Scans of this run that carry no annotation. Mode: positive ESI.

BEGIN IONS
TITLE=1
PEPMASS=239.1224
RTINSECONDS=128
131.0585 28
133.0751 35
154.0644 15
181.0766 25
182.0835 16
195.0932 18
210.1020 16
211.0877 23
222.1030 59
224.1059 100
END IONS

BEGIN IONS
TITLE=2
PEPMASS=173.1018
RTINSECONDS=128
119.0614 27
131.0595 62
132.0695 100
133.0758 41
145.0762 78
150.0663 37
154.0669 21
158.0828 35
159.0904 42
168.0646 27
END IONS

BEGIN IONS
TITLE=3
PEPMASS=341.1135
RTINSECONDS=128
131.0607 15
132.0707 13
135.0557 13
145.0755 100
146.0782 16
147.0525 26
161.0716 24
171.0919 21
172.0966 14
279.1216 31
END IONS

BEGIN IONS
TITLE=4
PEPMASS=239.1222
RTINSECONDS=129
131.0593 17
133.0752 30
154.0662 14
181.0772 31
183.0917 22
195.0910 15
211.0889 16
221.0936 18
222.1033 47
224.1069 100
END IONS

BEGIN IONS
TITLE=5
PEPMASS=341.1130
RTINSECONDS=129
119.0573 14
133.0758 19
145.0753 100
146.0807 27
156.0683 12
161.0715 13
171.0912 45
253.1475 16
262.1007 12
297.1379 12
END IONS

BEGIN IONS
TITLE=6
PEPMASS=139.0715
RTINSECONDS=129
71.0084 8
74.0861 8
93.0615 9
97.8879 8
104.0469 13
105.0525 9
129.0537 8
131.0596 100
131.0949 7
132.0679 79
END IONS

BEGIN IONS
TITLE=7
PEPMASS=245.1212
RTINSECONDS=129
131.0604 100
133.0746 33
159.0908 28
183.0938 34
187.1261 39
189.1043 45
199.1228 46
211.0852 33
227.1198 68
229.1325 69
END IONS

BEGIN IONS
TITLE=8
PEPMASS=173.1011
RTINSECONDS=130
104.0508 14
131.0610 70
132.0670 100
133.0702 21
145.0765 23
150.0684 13
157.0785 14
158.0815 54
159.0904 17
160.0996 13
END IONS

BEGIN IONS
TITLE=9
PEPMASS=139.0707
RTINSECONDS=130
52.0457 5
98.9829 6
99.8534 5
104.0464 19
114.1507 6
118.0526 6
131.0608 100
131.9227 8
132.0666 38
133.0733 9
END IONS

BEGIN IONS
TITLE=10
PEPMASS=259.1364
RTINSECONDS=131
98.9742 30
131.0598 32
132.0665 36
133.0756 20
145.0766 46
183.0927 28
184.0961 20
197.1079 25
241.1341 100
242.1363 25
END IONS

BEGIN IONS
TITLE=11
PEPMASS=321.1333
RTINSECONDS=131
133.0804 19
175.1219 20
183.0900 43
184.0985 15
197.1071 25
225.1026 42
241.1306 17
243.1143 100
244.1178 15
303.1337 18
END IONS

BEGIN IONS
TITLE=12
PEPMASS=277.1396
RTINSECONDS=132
131.0607 25
132.0672 37
133.0739 73
145.0770 89
147.0917 100
171.0887 21
211.1201 19
241.1300 25
257.1281 28
259.1464 21
END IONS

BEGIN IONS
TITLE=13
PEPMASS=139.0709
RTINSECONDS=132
46.9307 12
98.9710 28
102.8585 11
104.0473 24
105.0500 11
108.1341 12
118.0547 12
131.0606 100
132.0681 64
133.0658 13
END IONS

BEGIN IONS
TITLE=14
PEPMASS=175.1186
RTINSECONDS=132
119.0600 5
132.0682 4
145.0772 100
146.0837 45
147.0871 5
END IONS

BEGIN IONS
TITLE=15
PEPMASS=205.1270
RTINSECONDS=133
98.9702 16
129.0429 89
131.0601 56
132.0670 100
133.0726 21
134.0729 18
145.0756 22
147.0543 17
187.0494 17
187.1251 50
END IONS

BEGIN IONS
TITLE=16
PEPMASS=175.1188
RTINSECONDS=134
119.0600 4
145.0773 100
146.0837 43
147.0873 4
END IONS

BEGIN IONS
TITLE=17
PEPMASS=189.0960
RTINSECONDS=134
131.0600 37
132.0685 34
133.0741 12
133.0793 16
145.0755 100
146.0819 29
156.0701 13
158.0799 10
159.0935 11
173.1089 15
END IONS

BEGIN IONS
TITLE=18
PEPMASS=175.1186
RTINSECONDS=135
119.0597 4
145.0773 100
146.0837 48
147.0874 5
END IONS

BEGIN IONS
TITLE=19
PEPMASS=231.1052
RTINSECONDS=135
114.9450 23
131.0573 18
132.9548 24
133.0752 100
145.0771 30
146.0871 20
158.0846 33
169.0727 43
187.1217 47
215.1199 52
END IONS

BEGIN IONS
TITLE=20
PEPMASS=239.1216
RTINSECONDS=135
98.9735 39
119.0576 25
121.0757 100
193.0760 99
211.0881 33
220.0867 51
221.0962 59
222.1025 25
224.1037 32
237.1145 28
END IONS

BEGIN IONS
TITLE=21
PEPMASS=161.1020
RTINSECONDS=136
92.0489 6
93.0532 4
94.0631 10
119.0610 10
121.0764 17
131.0614 40
132.0682 100
133.0714 5
145.0760 35
146.0835 8
END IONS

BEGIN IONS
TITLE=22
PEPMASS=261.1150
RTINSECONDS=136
98.9743 31
131.0620 28
132.0680 61
145.0758 100
183.0913 30
215.1205 36
225.1030 38
241.1360 83
243.1140 36
259.1470 38
END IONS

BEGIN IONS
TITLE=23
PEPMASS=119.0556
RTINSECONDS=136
50.9283 8
92.0466 21
93.0500 10
93.0672 10
94.0724 10
104.0500 10
117.0436 5
119.0595 100
END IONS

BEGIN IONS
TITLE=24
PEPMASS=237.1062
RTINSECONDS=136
119.0610 77
121.0753 69
131.0603 20
182.0802 27
193.0757 58
210.1019 20
220.0868 100
221.0945 33
222.0908 23
223.1036 22
END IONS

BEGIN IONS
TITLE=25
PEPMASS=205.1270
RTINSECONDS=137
131.0610 45
132.0683 100
133.0730 10
145.0752 20
157.0753 15
158.0838 11
172.1016 9
187.0853 7
187.1247 78
188.1266 9
END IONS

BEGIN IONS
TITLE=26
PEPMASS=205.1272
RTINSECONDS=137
131.0595 34
132.0683 100
133.0742 11
145.0752 19
157.0809 9
158.0829 10
171.0896 10
173.1079 14
187.1236 76
188.1285 14
END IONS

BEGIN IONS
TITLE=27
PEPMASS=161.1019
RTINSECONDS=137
92.0482 8
94.0630 32
104.0512 8
119.0603 14
121.0756 43
131.0596 43
132.0683 100
133.0718 7
145.0767 44
146.0847 21
END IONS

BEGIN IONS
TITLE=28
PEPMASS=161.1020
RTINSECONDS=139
94.0659 8
104.0518 10
119.0609 10
121.0764 12
130.0388 6
131.0609 45
132.0677 100
143.0593 26
145.0756 35
146.0835 15
END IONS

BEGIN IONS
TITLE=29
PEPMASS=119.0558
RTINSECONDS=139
92.0452 9
94.0579 8
119.0593 100
END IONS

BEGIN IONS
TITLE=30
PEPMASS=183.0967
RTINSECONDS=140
131.0603 49
132.0686 100
133.0726 9
145.0766 55
146.0815 9
157.0757 9
169.0755 6
170.0821 5
174.0990 7
183.0938 17
END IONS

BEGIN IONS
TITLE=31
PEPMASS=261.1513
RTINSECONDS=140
98.9735 12
133.0771 28
145.0759 10
149.1080 100
169.0886 17
173.1081 14
197.1069 10
210.1144 10
225.1399 30
243.1501 13
END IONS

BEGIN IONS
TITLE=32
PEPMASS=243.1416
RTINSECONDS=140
98.9743 47
132.0691 54
133.0771 59
154.0622 78
159.0898 48
183.0935 55
187.0876 58
195.0924 46
199.1209 62
227.1208 100
END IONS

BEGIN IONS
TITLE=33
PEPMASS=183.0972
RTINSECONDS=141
131.0609 48
132.0688 100
133.0714 13
145.0767 50
146.0813 10
169.0764 3
170.0828 3
174.0980 3
END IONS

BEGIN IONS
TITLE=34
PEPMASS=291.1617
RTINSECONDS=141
123.0802 10
131.0600 12
132.0680 15
145.0770 26
183.0923 11
197.1084 14
213.1402 23
255.1509 100
256.1541 19
273.1616 46
END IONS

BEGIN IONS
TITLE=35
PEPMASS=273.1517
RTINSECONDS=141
131.0606 31
132.0677 41
133.0767 24
145.0753 29
161.0714 44
183.0919 17
213.1385 33
215.1209 18
255.1510 100
257.1296 39
END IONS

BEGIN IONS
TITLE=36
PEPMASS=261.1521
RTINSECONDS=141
113.0586 15
133.0760 38
145.0762 20
149.1078 100
154.0638 9
159.0918 13
169.0887 13
217.1330 25
225.1398 36
243.1515 9
END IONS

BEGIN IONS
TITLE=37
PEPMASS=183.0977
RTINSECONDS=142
104.0489 4
131.0610 54
132.0689 100
133.0721 9
145.0768 54
146.0810 6
169.0762 3
END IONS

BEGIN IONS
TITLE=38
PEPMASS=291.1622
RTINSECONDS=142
131.0608 12
132.0676 16
133.0756 11
145.0767 25
183.0923 10
197.1087 16
213.1396 23
255.1511 100
256.1533 19
273.1615 44
END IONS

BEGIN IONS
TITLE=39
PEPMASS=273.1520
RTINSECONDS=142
131.0605 38
132.0679 42
133.0747 23
145.0767 37
161.0707 46
183.0926 20
213.1402 29
255.1504 100
257.1296 32
257.1658 25
END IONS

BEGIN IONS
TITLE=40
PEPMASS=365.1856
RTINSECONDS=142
131.0606 13
133.0762 14
145.0767 62
197.1084 100
198.1132 22
203.1192 34
215.1188 66
329.1775 66
330.1803 25
347.1873 45
END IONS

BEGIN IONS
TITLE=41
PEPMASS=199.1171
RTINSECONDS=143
98.9762 49
119.0618 31
131.0601 97
132.0669 100
134.9597 37
145.0779 34
169.0757 69
170.0824 81
171.0917 52
183.0932 55
END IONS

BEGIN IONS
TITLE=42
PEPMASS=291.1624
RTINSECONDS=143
131.0610 15
132.0684 19
133.0752 10
145.0767 28
183.0930 10
197.1089 16
213.1405 25
255.1515 100
256.1541 15
273.1623 40
END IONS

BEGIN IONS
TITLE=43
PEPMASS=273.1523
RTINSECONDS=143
131.0611 35
132.0682 43
145.0768 34
183.0930 17
197.1074 17
213.1404 21
255.1510 100
256.1528 19
257.1285 21
257.1662 35
END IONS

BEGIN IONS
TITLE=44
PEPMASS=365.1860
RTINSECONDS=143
145.0768 49
197.1082 100
198.1128 23
203.1187 21
215.1193 72
216.1214 17
329.1778 64
330.1798 12
347.1872 42
348.1890 10
END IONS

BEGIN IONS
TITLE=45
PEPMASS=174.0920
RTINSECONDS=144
119.0590 21
131.0601 71
132.0681 100
133.0754 22
145.0765 95
146.0838 35
156.0712 11
157.0770 22
158.0846 51
159.0893 13
END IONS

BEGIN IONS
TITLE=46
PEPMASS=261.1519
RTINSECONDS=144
113.0595 14
133.0762 35
145.0754 37
149.1079 100
150.1124 13
154.0649 20
159.0920 14
169.0889 24
225.1406 46
243.1490 13
END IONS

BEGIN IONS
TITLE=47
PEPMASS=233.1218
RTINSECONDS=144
131.0607 49
132.0683 77
145.0758 27
171.0932 10
172.0997 9
173.1073 11
187.1239 100
188.1263 13
215.1193 77
216.1222 9
END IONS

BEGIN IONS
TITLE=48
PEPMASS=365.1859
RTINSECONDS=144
145.0770 51
197.1080 100
198.1139 14
203.1187 20
215.1193 58
216.1233 11
329.1781 70
330.1769 14
347.1886 32
348.1923 15
END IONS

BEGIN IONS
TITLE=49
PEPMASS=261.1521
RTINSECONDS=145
113.0591 10
133.0769 29
145.0764 15
149.1082 100
154.0651 11
159.0923 11
169.0894 18
210.1169 13
225.1397 28
243.1519 13
END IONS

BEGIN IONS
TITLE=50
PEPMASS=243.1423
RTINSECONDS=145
98.9716 19
131.0595 22
132.0704 32
133.0774 28
145.0762 100
199.1231 29
201.1431 17
210.1161 16
225.1422 25
227.1170 31
END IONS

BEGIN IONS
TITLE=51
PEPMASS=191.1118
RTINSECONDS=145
119.0594 11
133.0637 75
134.0708 28
145.0753 11
146.0714 100
147.0746 18
148.0638 35
160.0885 12
161.0954 17
162.1025 53
END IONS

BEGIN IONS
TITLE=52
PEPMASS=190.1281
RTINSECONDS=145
118.0510 13
119.0592 7
133.0638 71
134.0699 27
145.0754 11
146.0714 100
147.0766 11
148.0640 16
161.0946 17
162.1037 29
END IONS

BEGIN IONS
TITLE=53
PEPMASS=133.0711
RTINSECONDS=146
54.8916 3
92.0474 19
98.9890 4
104.0490 12
105.0551 3
109.1292 4
118.0499 7
131.0600 100
END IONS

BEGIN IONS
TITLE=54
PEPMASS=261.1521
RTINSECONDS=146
113.0599 13
133.0777 18
145.0771 14
149.1083 100
150.1136 14
154.0642 15
159.0900 13
173.1086 13
197.1067 12
225.1416 41
END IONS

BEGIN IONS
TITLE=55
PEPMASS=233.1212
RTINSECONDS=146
131.0610 19
132.0690 64
145.0777 37
158.0817 21
171.0918 20
173.1082 21
185.1072 12
187.1238 100
215.1184 56
215.1539 18
END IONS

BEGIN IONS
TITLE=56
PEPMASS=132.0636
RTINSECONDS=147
67.0319 20
85.0481 16
92.0477 61
93.0526 16
104.0493 100
105.0475 26
105.0750 19
106.0680 20
118.0563 27
119.1573 15
END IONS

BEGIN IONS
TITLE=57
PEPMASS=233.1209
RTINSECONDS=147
131.0589 26
132.0684 67
132.9566 9
133.0811 10
145.0749 13
147.0594 9
187.1237 100
188.1213 15
215.1189 55
233.1242 9
END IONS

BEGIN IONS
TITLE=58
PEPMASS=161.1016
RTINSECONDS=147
77.9754 8
113.0550 8
119.0604 15
131.0153 7
131.0588 65
132.0325 8
132.0689 100
133.0717 13
145.0766 58
146.0814 13
END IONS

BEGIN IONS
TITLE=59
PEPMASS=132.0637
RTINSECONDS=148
52.8958 9
69.9667 9
81.9445 10
88.9526 9
89.9419 9
92.0476 56
93.0528 14
104.0492 49
105.0513 10
132.0671 100
END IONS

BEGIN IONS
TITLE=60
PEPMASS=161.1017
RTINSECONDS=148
84.0443 12
92.0515 12
119.0628 14
131.0600 57
132.0675 100
133.0734 23
145.0753 50
146.0760 19
147.0787 12
156.0781 11
END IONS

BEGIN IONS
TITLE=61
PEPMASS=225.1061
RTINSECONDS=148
119.0605 27
129.0434 32
169.0810 51
179.0642 35
181.0766 35
196.0876 92
197.0689 41
197.0932 46
208.0869 100
209.0948 24
END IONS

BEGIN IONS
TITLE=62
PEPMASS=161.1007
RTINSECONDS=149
98.9734 8
104.0482 11
119.0588 10
131.0611 33
131.0952 8
132.0675 100
133.0707 19
145.0754 49
145.1080 8
146.0840 12
END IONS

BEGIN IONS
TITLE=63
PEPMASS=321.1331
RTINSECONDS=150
147.0898 56
175.1254 93
176.1277 23
183.0910 23
184.1011 23
215.1162 30
225.1028 37
226.1061 21
243.1144 100
303.1367 17
END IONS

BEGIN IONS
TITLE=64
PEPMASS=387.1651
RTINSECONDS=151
68.9936 15
127.0579 13
137.1008 14
175.1229 100
176.1288 14
200.1112 15
229.0803 13
243.1223 12
271.1445 14
301.0398 15
END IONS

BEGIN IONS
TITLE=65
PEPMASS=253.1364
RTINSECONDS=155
119.0627 23
142.9528 30
145.0757 44
147.0893 37
201.0771 24
208.0887 49
224.1072 100
225.1134 80
237.1144 78
238.1211 63
END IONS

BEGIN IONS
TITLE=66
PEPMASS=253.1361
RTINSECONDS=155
131.0636 19
145.0785 17
173.9623 19
182.0838 19
208.0853 28
220.0914 25
224.1059 100
225.1126 73
237.1151 33
238.1223 49
END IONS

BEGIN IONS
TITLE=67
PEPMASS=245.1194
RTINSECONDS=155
131.0596 57
132.0673 72
133.0748 30
169.0782 16
170.0847 16
183.0903 17
184.0973 16
199.1236 100
201.1388 23
227.1203 44
END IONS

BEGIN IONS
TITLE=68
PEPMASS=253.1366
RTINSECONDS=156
132.0665 21
145.0794 27
208.0869 36
209.1030 18
220.0844 23
224.1073 100
225.1154 88
235.1180 20
237.1144 60
238.1216 32
END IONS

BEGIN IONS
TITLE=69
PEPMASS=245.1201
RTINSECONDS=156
131.0600 44
132.0673 47
133.0717 18
145.0746 21
183.0925 19
197.1068 16
199.0823 15
199.1241 100
209.1045 17
227.1193 37
END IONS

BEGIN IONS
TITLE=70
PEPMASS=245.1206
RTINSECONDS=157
131.0592 43
132.0697 100
133.0769 31
145.0750 34
157.0769 23
169.0761 25
183.0883 30
185.1061 19
199.1257 85
227.1197 38
END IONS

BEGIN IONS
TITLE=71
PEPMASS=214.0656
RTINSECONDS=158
122.0970 15
129.0447 15
132.0668 15
132.9574 14
142.9542 18
144.0556 31
169.0516 100
171.0683 40
172.0485 12
197.1097 11
END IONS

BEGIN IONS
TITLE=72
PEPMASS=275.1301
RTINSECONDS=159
133.0748 13
145.0761 15
171.0911 100
172.0965 11
185.1074 25
186.1132 9
187.1225 8
229.1344 74
230.1365 16
273.1559 11
END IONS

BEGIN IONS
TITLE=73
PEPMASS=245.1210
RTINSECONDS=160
131.0604 70
132.0680 86
133.0734 15
145.0767 13
169.0763 17
170.0815 15
183.0909 17
185.1076 16
199.1246 100
227.1195 45
END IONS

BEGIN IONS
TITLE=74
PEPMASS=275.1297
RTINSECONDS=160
132.0688 19
133.0734 40
145.0758 20
171.0908 44
172.0944 19
185.1051 19
186.1126 20
229.1338 100
239.1164 18
257.1301 18
END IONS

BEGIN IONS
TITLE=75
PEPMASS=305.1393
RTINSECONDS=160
133.0748 34
145.0769 27
146.0820 25
173.1094 62
175.1222 84
183.0858 40
201.1024 100
202.1059 28
251.1511 25
287.1371 76
END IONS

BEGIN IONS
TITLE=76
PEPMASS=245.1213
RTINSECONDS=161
131.0603 47
132.0679 84
133.0733 16
145.0764 16
170.0848 29
171.0913 13
185.1078 16
199.1238 100
200.1286 16
227.1174 52
END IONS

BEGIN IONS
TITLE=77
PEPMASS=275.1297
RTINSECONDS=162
133.0746 100
149.1050 50
171.0930 87
173.9610 35
189.1445 69
229.1334 68
241.1370 37
255.1501 48
257.1383 40
262.1212 67
END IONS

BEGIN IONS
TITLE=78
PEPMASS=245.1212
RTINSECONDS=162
131.0600 69
132.0682 75
133.0745 20
145.0765 23
169.0747 12
170.0823 29
183.0917 10
199.1237 100
200.1261 15
227.1186 30
END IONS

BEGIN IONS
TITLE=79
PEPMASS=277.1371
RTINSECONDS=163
132.0678 9
133.0759 25
145.0766 8
171.0902 15
201.1022 9
213.1337 10
241.1319 14
261.1133 8
262.1223 100
263.1215 19
END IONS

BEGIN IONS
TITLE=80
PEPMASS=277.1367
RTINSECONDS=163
132.0662 15
132.9555 13
133.0758 58
145.0770 17
189.1381 10
213.1388 13
241.1332 17
257.1260 11
262.1207 100
275.1332 11
END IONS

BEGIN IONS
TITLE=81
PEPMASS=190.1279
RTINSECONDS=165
119.0588 20
131.0586 35
133.0653 69
134.0687 29
145.0767 40
146.0724 100
147.0720 30
161.0965 46
162.1037 67
185.1129 18
END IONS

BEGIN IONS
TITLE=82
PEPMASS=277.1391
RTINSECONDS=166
131.0623 23
133.0762 82
145.0761 100
159.0544 25
159.0882 27
189.1433 35
194.0835 41
229.1355 24
262.1238 29
275.0497 62
END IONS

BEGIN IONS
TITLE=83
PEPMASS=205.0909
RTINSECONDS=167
92.0471 11
119.0532 7
131.0607 39
132.0681 16
133.0760 63
145.0765 100
146.0821 26
159.0925 13
187.0882 25
188.0882 7
END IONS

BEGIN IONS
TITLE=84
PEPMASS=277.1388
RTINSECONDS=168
119.0587 18
131.0576 26
133.0757 100
134.0762 18
145.0760 89
159.0912 27
189.1396 19
194.0849 28
257.1276 26
259.1470 22
END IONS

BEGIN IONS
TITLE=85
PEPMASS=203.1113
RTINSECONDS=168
104.0468 13
119.0611 11
129.0424 11
131.0600 35
132.0666 33
133.0762 52
145.0754 100
146.0851 18
159.0917 22
187.0852 21
END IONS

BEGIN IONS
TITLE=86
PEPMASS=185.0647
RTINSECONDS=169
123.0791 13
129.0515 11
131.0585 53
132.0665 23
133.0673 14
145.0737 37
146.0762 15
156.0681 58
157.0761 100
183.0950 11
END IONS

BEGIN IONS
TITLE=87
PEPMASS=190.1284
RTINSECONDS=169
131.0636 24
132.0674 37
132.9581 18
133.0684 58
134.0730 21
145.0769 100
146.0799 79
147.0920 26
162.1006 29
183.0949 25
END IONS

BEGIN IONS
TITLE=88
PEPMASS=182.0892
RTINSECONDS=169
118.0535 50
119.0567 14
131.0601 87
132.0680 100
133.0714 20
145.0756 94
146.0797 21
156.0685 38
157.0764 31
169.0751 18
END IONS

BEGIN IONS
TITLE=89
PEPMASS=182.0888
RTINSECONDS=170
118.0567 24
119.0597 23
131.0600 94
132.0681 100
133.0716 24
145.0756 92
146.0807 31
147.0829 17
157.0761 22
172.0985 12
END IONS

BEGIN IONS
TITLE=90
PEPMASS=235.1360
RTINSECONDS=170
131.0595 65
132.0661 100
132.9600 27
133.0734 85
169.0391 28
173.1094 34
174.1064 27
187.1264 27
215.1161 66
233.1265 26
END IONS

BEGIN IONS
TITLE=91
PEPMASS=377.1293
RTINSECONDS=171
145.0754 4
175.1243 11
176.1276 5
201.1023 4
261.1321 15
301.1443 4
319.1365 100
320.1393 13
321.1436 6
343.1563 4
END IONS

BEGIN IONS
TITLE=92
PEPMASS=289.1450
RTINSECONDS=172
111.0804 15
131.0608 10
132.0679 32
133.0757 68
145.0762 13
172.1004 18
185.1068 36
201.1420 15
243.1504 100
271.1459 10
END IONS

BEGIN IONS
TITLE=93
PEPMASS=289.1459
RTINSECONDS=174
132.0669 35
133.0762 59
145.0768 24
172.0997 13
185.1085 38
187.1249 16
199.1213 13
213.1030 17
243.1497 100
255.1491 13
END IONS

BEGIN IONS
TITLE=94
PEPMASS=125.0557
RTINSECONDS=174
85.0554 5
90.0353 9
91.0420 8
97.0084 5
104.0461 22
111.0501 22
112.0529 6
113.0402 5
117.0443 100
118.0516 40
END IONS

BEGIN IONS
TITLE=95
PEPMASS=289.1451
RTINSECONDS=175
131.0599 18
132.0687 37
133.0765 19
159.0561 44
159.0921 100
161.0717 65
243.1515 28
245.1679 56
253.1340 25
271.1459 60
END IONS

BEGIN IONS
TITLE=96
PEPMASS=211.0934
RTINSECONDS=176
140.0497 11
157.0772 10
167.0622 47
168.0678 13
170.0715 13
183.0807 20
184.0887 100
185.0909 13
194.0733 70
195.0800 40
END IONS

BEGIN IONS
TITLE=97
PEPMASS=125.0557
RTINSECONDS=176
90.0334 19
91.0368 17
92.0487 19
97.0428 32
104.0486 35
111.0513 26
117.0442 100
118.0502 57
119.0547 23
120.0513 17
END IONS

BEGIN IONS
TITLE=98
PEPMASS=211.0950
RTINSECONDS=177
140.0500 10
157.0767 11
167.0617 39
168.0673 13
170.0721 11
183.0806 18
184.0892 100
185.0907 10
194.0733 70
195.0795 37
END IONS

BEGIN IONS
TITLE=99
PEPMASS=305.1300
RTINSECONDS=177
131.0603 8
132.0673 6
145.0760 6
156.0687 18
157.0751 9
161.0704 6
171.0923 100
172.0960 11
187.0874 17
212.0833 13
END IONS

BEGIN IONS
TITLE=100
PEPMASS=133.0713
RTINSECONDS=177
75.9049 10
80.9806 10
84.9803 10
92.0470 100
93.0521 22
104.0481 14
118.0553 18
123.0572 10
128.0888 11
131.0602 91
END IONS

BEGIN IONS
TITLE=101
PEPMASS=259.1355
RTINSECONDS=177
131.0600 26
132.0679 38
133.0751 21
145.0766 16
159.0921 14
187.1250 23
215.1541 39
241.1342 26
243.1502 100
244.1538 22
END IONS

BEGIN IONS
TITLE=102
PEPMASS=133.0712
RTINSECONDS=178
53.0101 15
63.0768 17
92.0499 61
93.0524 27
98.9832 14
105.0574 19
109.8827 15
117.8455 16
118.0522 78
131.0595 100
END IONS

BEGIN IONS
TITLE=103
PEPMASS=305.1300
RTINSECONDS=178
132.0670 15
133.0742 20
145.0750 14
156.0682 34
157.0746 13
171.0923 100
172.0965 18
183.0937 14
187.0855 24
212.0775 18
END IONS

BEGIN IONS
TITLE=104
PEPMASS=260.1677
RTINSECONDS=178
98.9741 12
131.0599 15
132.0681 37
133.0744 11
145.0766 21
146.0834 13
159.0915 9
215.1553 33
243.1508 100
244.1531 20
END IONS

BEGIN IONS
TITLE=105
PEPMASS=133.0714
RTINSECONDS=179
85.1105 10
90.0683 10
92.0495 100
93.0491 15
104.0493 21
106.0639 11
118.0516 35
119.0569 13
122.0092 11
131.0597 72
END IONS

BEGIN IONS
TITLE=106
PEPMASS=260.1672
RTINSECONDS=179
131.0596 15
132.0677 26
133.0758 17
135.0922 23
145.0764 34
159.0930 15
171.0950 18
215.1550 31
243.1493 100
244.1538 24
END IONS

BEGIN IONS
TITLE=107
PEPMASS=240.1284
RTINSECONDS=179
98.9754 44
131.0602 43
132.0681 100
145.0750 38
172.0997 46
173.1079 56
183.0933 71
185.1078 47
199.1235 69
208.1290 63
END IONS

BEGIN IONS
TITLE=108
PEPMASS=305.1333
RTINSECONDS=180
119.0594 18
131.0598 26
132.0668 20
133.0742 20
145.0759 19
171.0927 27
173.0724 100
191.0807 16
287.1402 88
288.1425 29
END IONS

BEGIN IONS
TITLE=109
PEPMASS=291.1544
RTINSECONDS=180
132.0683 26
133.0757 100
145.0761 21
159.0915 23
245.1647 24
249.1118 21
271.1434 24
275.1327 25
289.0658 35
289.1538 43
END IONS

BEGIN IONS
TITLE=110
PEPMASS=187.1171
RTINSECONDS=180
104.0476 7
121.0089 4
131.0604 63
132.0676 100
133.0720 15
145.0773 51
146.0798 5
158.0808 6
171.0936 4
172.1051 6
END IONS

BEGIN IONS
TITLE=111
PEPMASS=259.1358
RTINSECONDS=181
132.0686 31
133.0750 100
145.0754 69
146.0813 27
185.1072 42
199.1219 25
213.1407 47
215.1512 31
241.1356 53
243.1498 58
END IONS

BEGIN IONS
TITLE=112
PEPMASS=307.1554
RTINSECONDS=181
111.0799 11
131.0594 16
133.0757 100
134.0789 11
159.0924 17
173.0713 16
269.1632 11
271.1468 11
287.1395 18
305.1504 13
END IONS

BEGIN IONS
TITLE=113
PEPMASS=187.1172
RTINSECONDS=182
131.0598 58
132.0685 100
133.0722 9
143.0564 8
145.0768 44
146.0810 18
157.0755 10
158.0812 6
171.0933 12
172.1004 7
END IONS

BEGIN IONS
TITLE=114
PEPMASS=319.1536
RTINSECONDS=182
132.0685 36
133.0761 37
141.0918 32
145.0775 39
173.1001 35
215.1154 39
255.1498 100
256.1582 35
273.1587 60
301.1541 89
END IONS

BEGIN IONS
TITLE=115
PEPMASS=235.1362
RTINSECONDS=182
131.0609 58
132.0690 44
132.9615 26
133.0767 51
143.0586 28
145.0769 78
147.0498 27
161.0998 30
171.0931 30
215.1549 100
END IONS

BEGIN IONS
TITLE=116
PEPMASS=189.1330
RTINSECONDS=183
119.0588 4
131.0597 7
132.0676 15
133.0749 24
145.0764 100
146.0832 41
147.0855 4
END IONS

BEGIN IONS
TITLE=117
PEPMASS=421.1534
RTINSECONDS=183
211.0976 8
305.1589 14
363.1626 100
364.1664 20
365.1642 4
END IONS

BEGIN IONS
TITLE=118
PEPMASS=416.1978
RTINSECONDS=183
103.0383 100
131.0692 12
133.0860 8
147.0659 12
163.0979 9
177.1110 6
191.0913 8
207.1227 8
235.1169 9
251.1501 7
END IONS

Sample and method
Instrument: impact
Run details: extract: aerosol headspace collection; material: sea spray aerosol; method: injection 10 uL
Project: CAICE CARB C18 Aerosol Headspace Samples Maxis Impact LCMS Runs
